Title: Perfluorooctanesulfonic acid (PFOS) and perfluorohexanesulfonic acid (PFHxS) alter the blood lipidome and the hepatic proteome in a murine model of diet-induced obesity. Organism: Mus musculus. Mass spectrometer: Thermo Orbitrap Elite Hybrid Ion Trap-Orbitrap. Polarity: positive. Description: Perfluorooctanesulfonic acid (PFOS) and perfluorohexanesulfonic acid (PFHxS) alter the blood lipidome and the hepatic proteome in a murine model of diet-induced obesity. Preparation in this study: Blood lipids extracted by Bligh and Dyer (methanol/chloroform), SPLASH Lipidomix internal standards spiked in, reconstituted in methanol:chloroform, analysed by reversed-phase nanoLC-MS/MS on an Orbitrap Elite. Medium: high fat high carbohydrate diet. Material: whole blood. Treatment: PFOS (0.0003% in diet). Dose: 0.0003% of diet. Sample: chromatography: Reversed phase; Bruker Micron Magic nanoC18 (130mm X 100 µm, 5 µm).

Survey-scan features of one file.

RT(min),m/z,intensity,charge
46.20,760.199,3.1e3,-
46.20,945.197,2.9e3,1
46.20,1298.360,2.7e3,-
46.20,475.040,2.7e3,-
46.20,699.056,2.7e3,-
46.20,784.583,2.6e3,-
46.20,1157.274,2.6e3,-
46.20,758.220,2.6e3,-
46.20,640.071,2.5e3,-
46.20,435.085,2.5e3,-
46.20,428.551,2.3e3,-
46.20,523.133,2.3e3,-
46.20,457.083,2.2e3,-
46.20,716.227,2.1e3,-
46.20,1128.312,2.0e3,-
46.20,399.039,2.0e3,-
46.20,1231.417,2.0e3,-
46.27,1299.316,8.2e3,1
46.27,374.102,4.7e3,-
46.27,687.183,4.4e3,-
46.27,1151.322,2.7e3,-
46.27,1173.253,2.0e3,-
46.27,429.471,1.9e3,-
46.27,698.216,1.8e3,-
46.27,401.021,1.7e3,-
46.27,368.339,1.5e3,-
46.27,705.130,1.5e3,-
46.41,428.621,1.5e3,-
46.41,429.778,1.3e3,-
46.48,429.566,1.5e3,-
46.56,414.270,6.6e3,-
46.63,527.158,4.0e3,-
46.63,393.297,2.8e3,-
46.84,360.067,5.2e3,-
46.84,429.641,4.2e3,-
46.84,429.541,4.0e3,-
46.84,441.336,3.9e3,-
46.84,359.315,3.7e3,-
46.84,429.678,3.1e3,-
46.84,397.117,3.1e3,-
46.84,428.737,3.1e3,-
46.84,428.494,3.0e3,-
46.84,430.388,2.9e3,-
46.84,428.469,2.7e3,-
46.84,354.622,2.1e3,-
46.84,429.670,2.0e3,-
46.84,367.299,1.7e3,-
46.91,428.513,3.0e3,-
46.91,428.562,2.9e3,-
46.91,429.579,2.8e3,-
46.91,428.632,2.7e3,-
46.91,428.486,2.6e3,-
46.91,428.606,2.3e3,-
46.91,354.727,2.2e3,-
46.91,355.360,2.1e3,-
46.91,355.439,1.8e3,-
46.98,429.477,3.1e3,-
46.98,428.680,3.0e3,-
46.98,428.598,2.8e3,-
47.05,429.549,3.9e3,-
47.05,429.690,3.2e3,-
47.05,369.428,2.3e3,-
47.12,439.203,2.0e4,1
47.12,766.579,1.6e4,-
47.12,383.141,1.1e4,-
47.12,481.209,8.6e3,-
47.12,539.449,5.6e3,-
47.12,687.441,4.3e3,-
47.12,429.614,4.3e3,-
47.12,429.727,4.0e3,-
47.12,428.533,3.9e3,-
47.12,429.656,3.7e3,-
47.12,1010.361,3.6e3,-
47.12,713.089,3.4e3,-
47.12,354.750,3.4e3,-
47.12,428.661,3.3e3,-
47.12,429.790,3.3e3,-
47.12,429.663,3.0e3,-
47.12,428.709,2.9e3,-
47.12,355.599,2.9e3,-
47.12,354.656,2.9e3,-
47.12,497.272,2.9e3,-
47.12,428.729,2.8e3,-
47.12,457.083,2.6e3,-
47.12,354.803,2.3e3,-
47.19,429.446,4.7e3,3
47.19,651.573,4.5e3,-
47.19,523.417,3.7e3,-
47.19,355.339,3.5e3,-
47.19,354.827,3.4e3,-
47.19,429.461,2.7e3,-
47.19,428.462,2.3e3,-
47.26,463.130,2.4e4,1
47.26,723.141,1.1e4,1
47.26,427.923,7.1e3,2
47.26,363.250,6.9e3,-
47.26,383.044,5.6e3,-
47.26,429.439,5.3e3,-
47.26,429.648,4.5e3,-
47.26,354.193,4.5e3,-
47.26,414.057,3.9e3,-
47.26,428.552,3.9e3,-
47.26,399.039,3.5e3,-
47.26,429.530,3.3e3,-
47.26,428.454,3.0e3,-
47.26,429.602,2.9e3,-
47.26,429.683,2.8e3,-
47.33,375.095,1.8e4,-
47.33,363.022,7.4e3,-
47.33,358.048,6.5e3,-
47.33,565.053,4.9e3,-
47.33,428.688,4.7e3,-
47.33,429.495,4.6e3,-
47.33,384.041,4.5e3,-
47.33,429.622,4.2e3,-
47.33,429.697,4.1e3,-
47.33,428.697,3.3e3,-
47.33,361.060,2.7e3,-
47.33,428.752,2.7e3,-
47.33,475.039,2.6e3,-
47.47,581.121,2.3e4,1
47.47,935.218,1.4e4,-
47.47,1095.256,1.3e4,-
47.47,858.184,1.2e4,1
47.47,728.142,1.1e4,-
47.47,1097.258,1.0e4,-
47.47,1191.302,9.4e3,-
47.47,1337.342,8.8e3,-
47.47,1299.317,8.2e3,-
47.47,785.129,7.3e3,1
47.47,767.134,6.8e3,1
47.47,1024.216,6.2e3,-
47.47,1000.786,6.2e3,-
47.47,736.541,5.7e3,-
47.47,930.265,5.6e3,-
47.47,802.161,5.3e3,-
47.47,950.197,4.6e3,-
47.47,1023.215,4.5e3,-
47.47,1008.362,4.5e3,1
47.47,839.193,4.4e3,-
47.47,803.177,4.4e3,-
47.47,730.140,3.9e3,-
47.47,1303.315,3.9e3,-
47.47,624.199,3.6e3,-
47.47,539.242,3.4e3,-
47.47,601.177,3.3e3,-
47.47,787.108,3.3e3,-
47.47,767.582,3.0e3,-
47.47,441.297,2.5e3,-
47.53,631.112,4.4e3,-
47.53,765.154,3.4e3,-
47.60,429.579,3.6e3,-
47.60,354.629,3.1e3,-
47.60,428.486,2.5e3,-
47.60,354.616,2.4e3,-
47.60,355.346,2.0e3,-
47.74,429.571,3.1e3,-
47.74,429.610,2.8e3,-
47.82,780.228,1.3e4,-
47.82,389.112,7.9e3,-
47.82,797.160,5.1e3,1
47.82,355.598,2.4e3,-
47.82,683.456,2.4e3,-
47.82,429.532,2.0e3,-
47.82,354.542,1.6e3,-
47.89,355.462,2.1e3,-
47.96,355.402,2.4e3,-
48.03,1001.790,3.1e3,-
48.03,355.496,2.4e3,-
48.03,428.626,2.2e3,-
48.10,354.664,2.2e3,-
48.10,355.483,2.2e3,-
48.18,420.031,3.6e3,-
48.18,428.522,3.0e3,-
48.24,427.923,1.0e4,-
48.24,354.193,8.0e3,-
48.24,595.583,6.2e3,-
48.24,705.970,5.6e3,-
48.24,421.993,4.9e3,-
48.24,360.067,4.7e3,-
48.24,794.525,4.3e3,-
48.24,504.593,4.3e3,-
48.24,429.693,3.7e3,-
48.24,371.367,3.7e3,-
48.24,670.155,3.6e3,-
48.24,428.478,3.4e3,-
48.24,432.265,3.3e3,-
48.24,429.468,3.3e3,-
48.24,355.490,3.1e3,-
48.24,355.476,3.0e3,-
48.24,429.664,3.0e3,-
48.24,354.670,2.9e3,-
48.31,429.704,3.7e3,-
48.31,951.195,3.5e3,-
48.31,1099.254,2.8e3,-
48.38,1024.237,3.9e3,-
48.38,491.035,2.5e3,-
48.45,857.184,2.4e4,1
48.45,419.995,2.2e4,-
48.45,771.508,1.0e4,-
48.45,913.191,9.7e3,-
48.45,649.666,8.9e3,1
48.45,785.129,8.6e3,-
48.45,749.997,8.1e3,-
48.45,727.984,7.9e3,-
48.45,901.570,4.9e3,-
48.45,656.121,4.4e3,-
48.45,524.115,4.0e3,-
48.45,361.344,3.9e3,-
48.45,990.189,3.8e3,-
48.45,985.255,3.8e3,-
48.45,683.456,3.8e3,-
48.45,358.049,3.8e3,-
48.45,714.109,3.8e3,-
48.45,916.192,3.5e3,-
48.45,946.199,3.5e3,-
48.45,1044.263,3.4e3,-
48.45,1009.238,3.4e3,-
48.45,1192.301,3.4e3,-
48.45,713.090,3.3e3,-
48.45,429.624,3.2e3,-
48.45,787.127,3.2e3,-
48.45,428.756,3.0e3,-
48.45,881.575,2.7e3,-
48.45,631.112,2.7e3,-
48.45,428.549,2.6e3,-
48.45,544.339,2.6e3,-
48.45,428.728,2.6e3,-
48.52,670.173,5.5e3,-
48.52,542.120,5.5e3,-
48.52,539.162,3.7e3,-
48.52,435.086,3.6e3,-
48.52,989.189,3.1e3,-
48.52,860.063,3.1e3,-
48.52,771.077,2.8e3,-
48.59,404.961,8.7e3,-
48.59,422.219,6.4e3,-
48.59,1303.315,3.1e3,-
48.66,354.194,5.9e3,-
48.66,520.339,3.0e3,-
48.87,813.518,3.1e3,-
49.01,354.346,3.3e3,-
49.22,367.336,1.2e4,-
49.22,369.086,9.3e3,-
49.22,427.924,9.2e3,-
49.22,650.177,7.7e3,1
49.22,414.057,6.6e3,-
49.22,385.347,4.5e3,-
49.22,582.121,3.9e3,-
49.29,429.439,6.8e3,-
49.29,385.241,5.4e3,-
49.29,552.019,4.0e3,-
49.29,355.333,3.6e3,-
49.29,388.394,3.5e3,-
49.29,367.299,3.4e3,-
49.29,467.373,2.9e3,-
49.35,441.336,4.7e3,-
49.35,480.206,4.1e3,-
49.49,698.058,4.6e3,-
49.56,612.162,2.3e4,1
49.56,462.948,5.1e3,-
49.56,908.637,4.3e3,-
49.56,399.326,3.3e3,-
49.63,569.383,2.4e4,1
49.63,476.174,9.7e3,-
49.63,729.140,7.5e3,-
49.63,598.133,7.1e3,-
49.63,603.534,5.5e3,-
49.63,952.217,5.4e3,-
49.63,384.334,5.3e3,-
49.63,1119.282,4.9e3,-
49.63,973.641,4.8e3,-
49.63,548.405,4.5e3,-
49.63,647.165,4.2e3,-
49.63,567.573,4.0e3,-
49.63,441.373,3.9e3,-
49.70,451.164,4.8e3,-
49.70,355.339,4.7e3,-
49.84,368.389,1.4e4,-
49.84,370.355,1.2e4,-
49.90,413.058,2.4e4,-
49.90,1022.237,2.4e4,-
49.90,362.024,2.3e4,-
49.90,460.952,2.2e4,-
49.90,383.331,1.9e4,-
49.90,759.222,1.7e4,-
49.90,403.963,1.2e4,-
49.90,427.925,1.0e4,-
49.90,625.038,1.0e4,-
49.97,368.425,2.6e4,-
49.97,1095.255,1.9e4,-
49.97,860.324,1.7e4,-
49.97,534.969,1.6e4,1
49.97,547.402,1.5e4,-
49.97,354.347,1.5e4,-
49.97,624.040,1.3e4,-
49.97,907.633,1.1e4,-
49.97,493.049,1.1e4,-
49.97,400.378,8.4e3,-
50.03,669.155,1.8e4,1
50.03,403.981,1.1e4,-
50.03,772.513,1.0e4,-
50.03,465.143,1.0e4,-
50.03,488.082,9.6e3,-
50.03,442.011,9.3e3,-
50.10,601.178,2.8e4,-
50.10,793.521,2.7e4,2
50.10,727.143,2.7e4,3
50.10,507.084,2.7e4,-
50.10,471.095,2.6e4,-
50.10,837.233,2.5e4,-
50.10,772.011,2.4e4,-
50.10,537.227,2.4e4,-
50.10,1021.236,2.4e4,-
50.10,766.160,2.3e4,1
50.10,982.276,2.3e4,1
50.10,705.469,2.3e4,-
50.10,523.133,2.2e4,-
50.10,815.535,2.2e4,2
50.10,581.101,2.1e4,-
50.10,1333.343,2.0e4,-
50.10,433.065,1.7e4,-
50.10,552.226,1.6e4,-
50.10,929.614,1.6e4,-
50.10,607.620,1.5e4,-
50.10,656.121,1.4e4,-
50.10,990.189,1.4e4,1
50.10,640.089,1.4e4,-
50.10,949.196,1.3e4,-
50.10,570.546,1.3e4,-
50.10,793.489,1.3e4,2
50.10,639.071,1.3e4,-
50.10,765.213,1.3e4,-
50.10,487.076,1.3e4,-
50.10,616.176,1.2e4,-
50.10,496.202,1.2e4,-
50.10,510.162,1.2e4,-
50.10,749.465,1.2e4,-
50.10,713.090,1.2e4,-
50.10,1098.256,1.2e4,-
50.10,989.188,1.2e4,-
50.10,727.451,1.1e4,-
50.10,1064.229,1.1e4,-
50.10,363.022,9.7e3,-
50.10,1024.215,9.4e3,1
50.10,633.110,9.0e3,-
50.10,951.660,8.5e3,-
50.10,1099.234,8.5e3,-
50.16,566.569,2.6e4,-
50.16,985.231,1.7e4,-
50.16,885.589,1.4e4,-
50.16,837.548,1.4e4,-
50.16,581.568,1.3e4,-
50.16,760.220,9.8e3,-
50.23,452.175,2.4e4,-
50.23,1061.227,2.1e4,1
50.23,1023.237,1.9e4,1
50.23,550.628,1.6e4,-
50.23,767.135,1.3e4,-
50.23,593.597,1.1e4,-
50.23,504.592,1.0e4,-
50.23,358.049,9.2e3,-
50.29,765.155,2.6e4,-
50.29,1302.316,2.4e4,1
50.29,631.112,2.2e4,1
50.29,623.040,2.2e4,-
50.29,655.121,2.1e4,-
50.29,986.230,2.0e4,-
50.29,358.071,2.0e4,-
50.29,1096.256,1.9e4,1
50.29,802.160,1.9e4,-
50.29,767.173,1.8e4,-
50.29,709.164,1.5e4,-
50.29,841.562,1.5e4,-
50.29,729.141,1.4e4,-
50.29,533.403,1.4e4,-
50.29,1055.294,1.2e4,-
50.29,565.053,1.2e4,-
50.29,697.058,1.2e4,-
50.29,815.504,1.2e4,2
50.29,1337.342,1.1e4,-
50.29,738.474,1.1e4,-
50.29,624.199,1.0e4,-
50.29,645.203,1.0e4,-
50.29,760.487,9.7e3,-
50.29,645.175,9.0e3,-
50.29,859.560,8.9e3,-
50.36,749.495,2.7e4,2
50.36,1220.342,2.6e4,1
50.36,771.509,2.3e4,-
50.36,758.221,2.1e4,-
50.36,727.984,1.8e4,-
50.36,728.143,1.7e4,-
50.36,423.324,1.7e4,-
50.36,449.121,1.5e4,-
50.36,483.076,1.3e4,-
50.36,762.180,1.2e4,-
50.36,618.155,1.2e4,-
50.36,602.179,1.1e4,-
50.36,769.171,1.1e4,-
